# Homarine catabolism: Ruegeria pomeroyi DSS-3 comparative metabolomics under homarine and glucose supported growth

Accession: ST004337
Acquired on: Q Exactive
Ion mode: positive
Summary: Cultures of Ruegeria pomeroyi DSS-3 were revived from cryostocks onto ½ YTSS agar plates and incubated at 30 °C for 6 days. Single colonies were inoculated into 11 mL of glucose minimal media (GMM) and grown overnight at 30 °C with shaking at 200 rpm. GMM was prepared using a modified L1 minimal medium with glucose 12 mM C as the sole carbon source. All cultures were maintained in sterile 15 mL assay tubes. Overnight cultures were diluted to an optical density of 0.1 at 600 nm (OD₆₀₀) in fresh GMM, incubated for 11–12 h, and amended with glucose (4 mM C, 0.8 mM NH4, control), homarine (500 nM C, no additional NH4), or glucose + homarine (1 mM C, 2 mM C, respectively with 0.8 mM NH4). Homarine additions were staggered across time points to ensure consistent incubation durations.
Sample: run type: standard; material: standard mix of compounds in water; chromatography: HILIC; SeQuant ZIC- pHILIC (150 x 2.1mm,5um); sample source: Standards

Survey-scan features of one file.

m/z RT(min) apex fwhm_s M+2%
405.0095 13.28 3.6e5 14 -
584.0891 13.32 1.1e6 14 5
118.0654 13.33 3.6e5 38 -
223.0748 13.36 2.1e5 41 -
60.0582 13.39 2.3e5 12 -
292.9843 13.46 2.0e5 24 -
364.0653 13.58 9.6e5 15 -
64.0165 13.60 1.6e5 25 -
261.0371 13.66 1.7e5 15 -
278.0636 13.68 2.2e5 15 -
225.0157 13.68 1.7e5 14 -
127.0392 13.69 1.9e5 15 -
744.0831 13.77 7.8e5 16 7
181.0309 13.80 2.8e5 118 -
122.0065 13.82 2.1e5 38 -
123.0554 13.83 3.4e5 56 -
197.0085 13.85 1.7e5 115 -
64.0165 13.88 1.6e5 22 -
118.0654 13.90 3.4e5 6 -
118.0654 14.03 3.5e5 9 -
613.1593 14.13 4.3e5 16 -
60.0582 14.16 2.4e5 51 -
691.1024 14.18 5.5e5 17 -
118.0654 14.18 3.9e5 10 -
202.9972 14.20 2.6e5 33 -
133.0278 14.21 2.5e5 22 -
118.0654 14.29 3.6e5 8 -
244.0237 14.37 6.8e5 33 2
391.9584 14.37 1.6e5 24 -
118.0654 14.40 3.7e5 10 -
224.9791 14.52 1.9e5 37 19
297.0568 14.66 2.0e5 19 14
60.0582 14.87 2.4e5 49 -
122.0065 14.96 2.0e5 30 -
118.0654 15.10 3.6e5 44 -
141.1134 15.14 6.4e5 4 -
101.0714 15.14 5.3e5 4 -
87.0922 15.14 2.7e5 4 -
102.0666 15.14 1.6e5 4 -
141.1134 15.30 1.2e6 4 -
